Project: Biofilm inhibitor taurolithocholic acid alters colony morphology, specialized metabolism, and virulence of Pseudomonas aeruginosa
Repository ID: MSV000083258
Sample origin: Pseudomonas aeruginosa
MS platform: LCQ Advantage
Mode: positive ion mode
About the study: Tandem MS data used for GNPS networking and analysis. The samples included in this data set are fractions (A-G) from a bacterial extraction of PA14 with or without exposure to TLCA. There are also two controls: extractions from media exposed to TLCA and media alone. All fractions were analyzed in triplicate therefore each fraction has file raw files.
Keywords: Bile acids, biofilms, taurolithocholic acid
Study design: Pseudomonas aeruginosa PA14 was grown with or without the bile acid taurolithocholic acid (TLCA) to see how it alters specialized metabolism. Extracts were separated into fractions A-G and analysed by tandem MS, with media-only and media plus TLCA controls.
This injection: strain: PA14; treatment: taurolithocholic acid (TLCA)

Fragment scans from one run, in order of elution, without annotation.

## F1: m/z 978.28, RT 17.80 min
• mz = 295.05; h = 92.14
• mz = 351.09; h = 71.24
• mz = 517.35; h = 75.00
• mz = 588.95; h = 96.34
• mz = 613.38; h = 79.74
• mz = 627.49; h = 75.88
• mz = 631.24; h = 100.00
• mz = 785.24; h = 71.14
• mz = 807.75; h = 77.64
• mz = 943.63; h = 97.85

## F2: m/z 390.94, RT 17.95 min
• mz = 149.03; h = 100.00
• mz = 163.07; h = 26.44
• mz = 166.76; h = 59.72
• mz = 180.72; h = 24.49
• mz = 259.73; h = 5.07
• mz = 260.50; h = 11.64
• mz = 278.75; h = 94.58

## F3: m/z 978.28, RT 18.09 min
• mz = 277.07; h = 55.32
• mz = 604.15; h = 15.00
• mz = 613.39; h = 53.71
• mz = 627.11; h = 100.00
• mz = 631.34; h = 23.56
• mz = 647.10; h = 31.37
• mz = 663.29; h = 40.23
• mz = 671.29; h = 15.49
• mz = 833.16; h = 23.03
• mz = 925.63; h = 37.35

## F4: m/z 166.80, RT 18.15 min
• mz = 119.94; h = 59.38
• mz = 122.85; h = 4.18
• mz = 124.86; h = 32.86
• mz = 134.61; h = 41.97
• mz = 147.59; h = 10.44
• mz = 148.59; h = 100.00
• mz = 152.59; h = 17.09
• mz = 162.74; h = 12.38
• mz = 166.56; h = 37.74

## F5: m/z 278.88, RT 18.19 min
• mz = 112.75; h = 4.02
• mz = 148.89; h = 21.28
• mz = 162.78; h = 36.60
• mz = 166.77; h = 30.52
• mz = 180.54; h = 15.47
• mz = 200.91; h = 10.23
• mz = 204.64; h = 100.00
• mz = 246.56; h = 4.13
• mz = 266.82; h = 5.98

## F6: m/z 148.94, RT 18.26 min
• mz = 104.84; h = 33.23
• mz = 106.84; h = 13.09
• mz = 116.58; h = 100.00
• mz = 130.19; h = 43.02
• mz = 130.98; h = 38.87
• mz = 134.54; h = 25.07

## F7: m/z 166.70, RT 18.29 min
• mz = 119.96; h = 10.91
• mz = 120.69; h = 17.79
• mz = 130.55; h = 10.41
• mz = 131.88; h = 8.95
• mz = 133.86; h = 27.20
• mz = 134.62; h = 23.94
• mz = 148.59; h = 100.00
• mz = 149.86; h = 17.91
• mz = 161.24; h = 10.97
• mz = 166.58; h = 33.74

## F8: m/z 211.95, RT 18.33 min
• mz = 104.48; h = 4.47
• mz = 137.16; h = 5.37
• mz = 146.79; h = 4.40
• mz = 148.95; h = 100.00
• mz = 149.83; h = 12.13
• mz = 150.83; h = 4.91
• mz = 192.95; h = 12.20
• mz = 193.80; h = 17.16
• mz = 194.94; h = 40.87
• mz = 196.96; h = 5.65

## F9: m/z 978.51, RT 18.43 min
• mz = 276.89; h = 25.61
• mz = 355.08; h = 23.50
• mz = 509.26; h = 23.30
• mz = 529.08; h = 21.85
• mz = 613.36; h = 77.15
• mz = 627.48; h = 41.75
• mz = 631.37; h = 100.00
• mz = 645.19; h = 24.01
• mz = 649.29; h = 33.20
• mz = 779.27; h = 30.64

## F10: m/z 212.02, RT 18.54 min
• mz = 118.90; h = 15.34
• mz = 141.91; h = 11.15
• mz = 147.70; h = 17.98
• mz = 149.01; h = 100.00
• mz = 150.02; h = 69.82
• mz = 169.01; h = 8.79
• mz = 192.86; h = 36.11
• mz = 194.23; h = 12.25
• mz = 194.95; h = 21.75
• mz = 212.08; h = 14.23

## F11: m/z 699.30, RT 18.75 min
• mz = 258.69; h = 83.54
• mz = 295.05; h = 75.44
• mz = 350.99; h = 100.00
• mz = 369.05; h = 75.49
• mz = 491.15; h = 32.52
• mz = 499.10; h = 36.91
• mz = 580.41; h = 65.28
• mz = 627.37; h = 97.80
• mz = 645.24; h = 51.03
• mz = 680.94; h = 48.44

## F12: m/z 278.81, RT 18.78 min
• mz = 148.97; h = 30.54
• mz = 163.08; h = 6.46
• mz = 166.70; h = 32.57
• mz = 180.67; h = 20.30
• mz = 203.78; h = 4.35
• mz = 204.71; h = 100.00
• mz = 223.17; h = 14.44
• mz = 260.90; h = 5.73
• mz = 267.28; h = 9.05

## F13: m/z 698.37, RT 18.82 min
• mz = 241.08; h = 39.01
• mz = 276.99; h = 87.06
• mz = 295.04; h = 93.70
• mz = 351.05; h = 91.31
• mz = 368.83; h = 84.03
• mz = 430.92; h = 37.38
• mz = 515.28; h = 42.41
• mz = 535.21; h = 100.00
• mz = 645.08; h = 60.01
• mz = 663.36; h = 61.33

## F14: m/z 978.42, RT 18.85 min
• mz = 389.22; h = 62.40
• mz = 529.31; h = 61.91
• mz = 549.56; h = 81.35
• mz = 612.92; h = 61.08
• mz = 631.43; h = 71.97
• mz = 641.53; h = 48.44
• mz = 649.43; h = 100.00
• mz = 807.38; h = 52.59
• mz = 833.32; h = 58.20
• mz = 907.56; h = 51.95

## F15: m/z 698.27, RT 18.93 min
• mz = 277.08; h = 32.25
• mz = 294.83; h = 100.00
• mz = 312.49; h = 23.91
• mz = 326.77; h = 37.28
• mz = 351.13; h = 60.35
• mz = 369.05; h = 59.96
• mz = 421.02; h = 25.88
• mz = 627.09; h = 53.03
• mz = 645.17; h = 39.04
• mz = 660.29; h = 25.27

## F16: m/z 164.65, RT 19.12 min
• mz = 58.51; h = 11.54
• mz = 120.90; h = 8.69
• mz = 121.74; h = 6.01
• mz = 132.81; h = 100.00
• mz = 135.11; h = 11.16
• mz = 138.94; h = 4.79
• mz = 146.72; h = 13.77
• mz = 164.54; h = 10.86

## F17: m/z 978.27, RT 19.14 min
• mz = 350.92; h = 82.86
• mz = 497.15; h = 56.20
• mz = 517.28; h = 41.77
• mz = 539.29; h = 68.07
• mz = 627.53; h = 50.59
• mz = 631.34; h = 100.00
• mz = 645.34; h = 70.80
• mz = 742.91; h = 43.31
• mz = 813.03; h = 35.60
• mz = 943.52; h = 34.86

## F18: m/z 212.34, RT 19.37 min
• mz = 92.79; h = 15.32
• mz = 94.75; h = 11.29
• mz = 109.86; h = 9.29
• mz = 114.85; h = 22.45
• mz = 126.70; h = 15.00
• mz = 148.98; h = 52.59
• mz = 149.98; h = 89.26
• mz = 179.77; h = 11.84
• mz = 193.79; h = 18.14
• mz = 194.90; h = 100.00

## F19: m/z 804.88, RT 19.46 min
• mz = 353.38; h = 6.30
• mz = 412.38; h = 13.05
• mz = 413.10; h = 100.00
• mz = 414.00; h = 90.92
• mz = 435.89; h = 5.93
• mz = 440.42; h = 11.66
• mz = 472.69; h = 8.89
• mz = 659.72; h = 7.81
• mz = 718.23; h = 13.57
• mz = 787.55; h = 6.02

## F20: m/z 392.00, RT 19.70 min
• mz = 149.04; h = 100.00
• mz = 162.99; h = 21.40
• mz = 166.79; h = 53.61
• mz = 180.75; h = 24.91
• mz = 260.45; h = 13.42
• mz = 278.74; h = 80.08

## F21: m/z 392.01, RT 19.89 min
• mz = 149.04; h = 100.00
• mz = 162.97; h = 21.09
• mz = 166.77; h = 59.33
• mz = 180.75; h = 19.02
• mz = 260.68; h = 20.20
• mz = 278.75; h = 72.46
• mz = 279.90; h = 5.44

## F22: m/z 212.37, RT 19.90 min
• mz = 95.18; h = 10.00
• mz = 96.73; h = 11.12
• mz = 123.50; h = 27.93
• mz = 126.92; h = 17.86
• mz = 149.37; h = 9.17
• mz = 171.04; h = 16.81
• mz = 180.45; h = 16.09
• mz = 184.88; h = 10.87
• mz = 194.89; h = 100.00
• mz = 212.00; h = 34.59

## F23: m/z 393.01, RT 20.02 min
• mz = 149.09; h = 100.00
• mz = 150.11; h = 66.21
• mz = 163.02; h = 22.16
• mz = 166.77; h = 55.71
• mz = 167.82; h = 36.08
• mz = 180.85; h = 27.44
• mz = 261.44; h = 18.73
• mz = 278.81; h = 43.92
• mz = 279.73; h = 89.21
• mz = 280.87; h = 14.03

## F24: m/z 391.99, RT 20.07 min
• mz = 112.65; h = 4.66
• mz = 149.02; h = 100.00
• mz = 163.02; h = 18.24
• mz = 166.76; h = 61.96
• mz = 180.77; h = 20.30
• mz = 260.50; h = 18.41
• mz = 278.72; h = 73.54

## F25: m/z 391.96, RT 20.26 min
• mz = 149.01; h = 100.00
• mz = 163.08; h = 24.80
• mz = 166.77; h = 58.20
• mz = 180.78; h = 22.89
• mz = 260.49; h = 18.44
• mz = 278.72; h = 73.44

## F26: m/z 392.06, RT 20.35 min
• mz = 112.61; h = 5.37
• mz = 149.01; h = 100.00
• mz = 150.03; h = 4.19
• mz = 163.01; h = 22.51
• mz = 166.74; h = 54.98
• mz = 180.73; h = 20.56
• mz = 260.60; h = 13.65
• mz = 278.78; h = 74.66
• mz = 279.79; h = 8.84

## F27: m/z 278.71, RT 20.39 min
• mz = 148.98; h = 32.76
• mz = 163.17; h = 7.66
• mz = 165.95; h = 8.39
• mz = 166.71; h = 58.89
• mz = 180.71; h = 7.11
• mz = 204.65; h = 100.00
• mz = 250.36; h = 6.81
• mz = 259.96; h = 10.83

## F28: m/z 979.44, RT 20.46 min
• mz = 365.14; h = 69.29
• mz = 443.28; h = 90.09
• mz = 497.42; h = 100.00
• mz = 520.33; h = 75.59
• mz = 534.11; h = 56.93
• mz = 548.11; h = 65.38
• mz = 630.88; h = 66.85
• mz = 872.69; h = 72.80
• mz = 908.22; h = 94.14
• mz = 962.22; h = 58.20

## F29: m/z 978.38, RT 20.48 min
• mz = 294.81; h = 40.89
• mz = 371.23; h = 32.13
• mz = 474.88; h = 31.57
• mz = 613.17; h = 47.07
• mz = 631.27; h = 100.00
• mz = 649.45; h = 89.11
• mz = 779.71; h = 46.29
• mz = 815.20; h = 36.69
• mz = 823.24; h = 28.22
• mz = 961.55; h = 70.41

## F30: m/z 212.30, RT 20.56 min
• mz = 148.73; h = 21.08
• mz = 150.16; h = 100.00
• mz = 157.98; h = 5.61
• mz = 165.75; h = 11.85
• mz = 167.07; h = 6.48
• mz = 170.06; h = 28.03
• mz = 176.89; h = 8.29
• mz = 183.72; h = 12.48
• mz = 194.97; h = 99.80
• mz = 212.12; h = 9.01

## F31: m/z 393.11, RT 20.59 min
• mz = 149.02; h = 100.00
• mz = 150.01; h = 54.74
• mz = 163.07; h = 16.55
• mz = 166.79; h = 50.29
• mz = 167.80; h = 27.37
• mz = 180.82; h = 16.11
• mz = 261.54; h = 11.76
• mz = 278.71; h = 26.68
• mz = 279.76; h = 86.72
• mz = 280.88; h = 8.54

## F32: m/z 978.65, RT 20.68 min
• mz = 276.98; h = 24.26
• mz = 351.01; h = 41.02
• mz = 369.02; h = 34.81
• mz = 509.09; h = 25.12
• mz = 627.12; h = 25.46
• mz = 631.39; h = 100.00
• mz = 645.06; h = 40.19
• mz = 649.16; h = 30.54
• mz = 864.49; h = 32.42
• mz = 925.46; h = 40.14

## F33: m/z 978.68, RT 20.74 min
• mz = 332.78; h = 31.91
• mz = 384.79; h = 32.64
• mz = 535.13; h = 35.67
• mz = 589.27; h = 32.18
• mz = 613.35; h = 29.86
• mz = 627.27; h = 38.38
• mz = 631.34; h = 100.00
• mz = 645.17; h = 77.59
• mz = 685.70; h = 33.81
• mz = 907.61; h = 56.84

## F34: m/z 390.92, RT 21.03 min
• mz = 112.57; h = 5.74
• mz = 149.04; h = 100.00
• mz = 163.04; h = 17.65
• mz = 166.72; h = 55.22
• mz = 180.73; h = 13.96
• mz = 260.46; h = 22.34
• mz = 278.73; h = 76.12

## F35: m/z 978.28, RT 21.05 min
• mz = 295.09; h = 32.98
• mz = 451.19; h = 50.29
• mz = 513.01; h = 43.29
• mz = 613.20; h = 100.00
• mz = 631.26; h = 45.58
• mz = 645.35; h = 58.50
• mz = 649.50; h = 53.03
• mz = 807.10; h = 34.01
• mz = 815.27; h = 48.88
• mz = 945.58; h = 33.35

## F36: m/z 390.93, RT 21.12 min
• mz = 112.68; h = 5.58
• mz = 149.02; h = 100.00
• mz = 163.04; h = 15.15
• mz = 166.77; h = 61.47
• mz = 180.78; h = 20.61
• mz = 260.53; h = 16.72
• mz = 277.90; h = 4.46
• mz = 278.77; h = 75.29

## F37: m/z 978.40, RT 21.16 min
• mz = 277.14; h = 25.59
• mz = 333.16; h = 46.78
• mz = 493.18; h = 31.40
• mz = 613.32; h = 93.90
• mz = 617.71; h = 32.18
• mz = 627.31; h = 76.90
• mz = 631.13; h = 100.00
• mz = 649.47; h = 46.63
• mz = 795.37; h = 42.19
• mz = 815.35; h = 28.59

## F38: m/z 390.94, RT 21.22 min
• mz = 112.57; h = 8.25
• mz = 149.03; h = 95.75
• mz = 163.05; h = 34.28
• mz = 166.78; h = 79.10
• mz = 180.70; h = 27.47
• mz = 260.45; h = 29.27
• mz = 278.70; h = 100.00

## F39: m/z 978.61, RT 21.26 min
• mz = 295.01; h = 48.68
• mz = 518.99; h = 44.65
• mz = 613.43; h = 50.29
• mz = 627.41; h = 32.45
• mz = 631.36; h = 100.00
• mz = 645.43; h = 81.79
• mz = 649.14; h = 40.87
• mz = 793.49; h = 43.38
• mz = 815.56; h = 36.99
• mz = 925.17; h = 36.45

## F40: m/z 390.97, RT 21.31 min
• mz = 112.63; h = 6.16
• mz = 149.06; h = 100.00
• mz = 162.98; h = 22.34
• mz = 166.74; h = 50.10
• mz = 180.77; h = 27.93
• mz = 259.88; h = 9.08
• mz = 260.64; h = 10.80
• mz = 278.75; h = 84.52

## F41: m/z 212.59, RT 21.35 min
• mz = 95.87; h = 14.29
• mz = 134.84; h = 9.57
• mz = 149.04; h = 16.55
• mz = 149.87; h = 9.97
• mz = 176.37; h = 7.92
• mz = 182.91; h = 18.87
• mz = 193.14; h = 8.12
• mz = 193.83; h = 10.22
• mz = 194.80; h = 100.00
• mz = 212.25; h = 13.44

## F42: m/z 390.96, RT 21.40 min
• mz = 112.58; h = 4.03
• mz = 149.04; h = 100.00
• mz = 163.03; h = 24.60
• mz = 166.77; h = 61.82
• mz = 180.77; h = 19.59
• mz = 259.67; h = 5.00
• mz = 260.50; h = 19.71
• mz = 278.75; h = 80.18

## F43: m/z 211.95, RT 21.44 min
• mz = 126.91; h = 6.02
• mz = 132.01; h = 5.62
• mz = 138.95; h = 7.43
• mz = 148.95; h = 100.00
• mz = 149.98; h = 10.88
• mz = 164.89; h = 5.02
• mz = 179.29; h = 7.00
• mz = 187.00; h = 4.14
• mz = 194.71; h = 31.64
• mz = 195.33; h = 5.63

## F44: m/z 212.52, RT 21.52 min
• mz = 120.77; h = 10.53
• mz = 134.79; h = 16.61
• mz = 136.81; h = 14.36
• mz = 139.00; h = 29.54
• mz = 148.87; h = 11.01
• mz = 150.14; h = 20.87
• mz = 166.86; h = 15.20
• mz = 180.89; h = 7.81
• mz = 194.26; h = 37.82
• mz = 194.90; h = 100.00

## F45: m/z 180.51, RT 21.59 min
• mz = 94.91; h = 4.28
• mz = 121.01; h = 12.52
• mz = 123.02; h = 7.04
• mz = 145.25; h = 6.19
• mz = 151.85; h = 11.74
• mz = 162.80; h = 100.00

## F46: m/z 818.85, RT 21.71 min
• mz = 718.24; h = 100.00
• mz = 774.34; h = 60.11
• mz = 800.64; h = 44.56

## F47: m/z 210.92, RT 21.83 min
• mz = 97.06; h = 5.27
• mz = 125.01; h = 4.64
• mz = 140.82; h = 6.35
• mz = 149.01; h = 100.00
• mz = 166.45; h = 15.19
• mz = 174.95; h = 9.08
• mz = 192.78; h = 36.89

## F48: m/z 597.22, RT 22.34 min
• mz = 193.68; h = 34.08
• mz = 305.48; h = 60.99
• mz = 361.56; h = 100.00
• mz = 386.04; h = 30.96
• mz = 400.23; h = 28.47
• mz = 417.50; h = 51.81
• mz = 462.54; h = 47.68
• mz = 497.92; h = 30.96
• mz = 498.55; h = 53.47
• mz = 541.13; h = 39.45

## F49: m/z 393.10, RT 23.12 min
• mz = 149.09; h = 100.00
• mz = 150.06; h = 54.79
• mz = 162.99; h = 36.79
• mz = 166.75; h = 48.51
• mz = 167.71; h = 35.47
• mz = 168.60; h = 14.06
• mz = 180.75; h = 21.23
• mz = 278.70; h = 41.28
• mz = 279.73; h = 57.91
• mz = 280.85; h = 22.72

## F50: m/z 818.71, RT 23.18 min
• mz = 354.85; h = 35.01
• mz = 378.33; h = 35.94
• mz = 416.65; h = 30.03
• mz = 427.95; h = 4.68
• mz = 524.75; h = 9.12
• mz = 647.97; h = 100.00
• mz = 772.40; h = 99.17
• mz = 792.75; h = 49.29

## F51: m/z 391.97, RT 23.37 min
• mz = 149.05; h = 100.00
• mz = 163.01; h = 25.29
• mz = 166.79; h = 70.17
• mz = 180.81; h = 27.66
• mz = 260.49; h = 18.10
• mz = 278.74; h = 81.93

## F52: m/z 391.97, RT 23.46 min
• mz = 149.03; h = 100.00
• mz = 163.02; h = 32.15
• mz = 166.77; h = 61.62
• mz = 180.69; h = 26.56
• mz = 259.84; h = 5.95
• mz = 260.59; h = 17.61
• mz = 278.00; h = 4.40
• mz = 278.79; h = 81.93
• mz = 279.90; h = 5.28

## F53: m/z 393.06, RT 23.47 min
• mz = 148.99; h = 100.00
• mz = 150.11; h = 56.45
• mz = 163.01; h = 23.91
• mz = 166.80; h = 64.60
• mz = 167.80; h = 34.38
• mz = 180.63; h = 12.70
• mz = 260.66; h = 13.35
• mz = 261.56; h = 18.08
• mz = 278.72; h = 37.16
• mz = 279.77; h = 67.38

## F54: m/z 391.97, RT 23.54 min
• mz = 112.62; h = 7.39
• mz = 149.06; h = 100.00
• mz = 163.03; h = 26.59
• mz = 166.04; h = 4.67
• mz = 166.77; h = 62.11
• mz = 180.74; h = 23.80
• mz = 260.29; h = 20.53
• mz = 278.79; h = 81.01

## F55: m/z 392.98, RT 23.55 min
• mz = 148.99; h = 98.14
• mz = 150.07; h = 65.19
• mz = 162.98; h = 24.55
• mz = 166.83; h = 61.87
• mz = 167.80; h = 42.77
• mz = 180.80; h = 19.35
• mz = 261.50; h = 25.24
• mz = 278.86; h = 35.01
• mz = 279.75; h = 100.00
• mz = 280.86; h = 17.11

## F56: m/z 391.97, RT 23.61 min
• mz = 112.63; h = 4.30
• mz = 149.06; h = 100.00
• mz = 163.06; h = 19.30
• mz = 166.77; h = 63.33
• mz = 180.78; h = 23.65
• mz = 260.46; h = 18.74
• mz = 278.76; h = 67.82

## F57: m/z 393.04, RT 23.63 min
• mz = 149.02; h = 100.00
• mz = 150.06; h = 58.30
• mz = 162.97; h = 32.74
• mz = 166.78; h = 56.88
• mz = 167.80; h = 23.94
• mz = 180.79; h = 27.66
• mz = 260.67; h = 16.02
• mz = 261.50; h = 20.79
• mz = 278.90; h = 35.28
• mz = 279.89; h = 62.11

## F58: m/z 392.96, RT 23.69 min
• mz = 149.03; h = 100.00
• mz = 150.06; h = 60.79
• mz = 163.05; h = 32.08
• mz = 166.79; h = 76.61
• mz = 167.77; h = 36.40
• mz = 180.75; h = 36.52
• mz = 181.83; h = 11.68
• mz = 261.44; h = 26.49
• mz = 278.83; h = 47.24
• mz = 279.83; h = 61.96

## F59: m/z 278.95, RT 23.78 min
• mz = 121.81; h = 5.34
• mz = 144.72; h = 4.86
• mz = 149.01; h = 32.54
• mz = 163.12; h = 10.68
• mz = 166.71; h = 100.00
• mz = 173.23; h = 6.88
• mz = 204.62; h = 69.63

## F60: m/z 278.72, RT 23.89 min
• mz = 123.13; h = 7.60
• mz = 145.06; h = 10.83
• mz = 149.12; h = 100.00
• mz = 165.03; h = 9.33
• mz = 166.65; h = 90.53
• mz = 202.15; h = 4.38
• mz = 204.72; h = 65.48
• mz = 242.90; h = 8.71
• mz = 260.68; h = 16.39
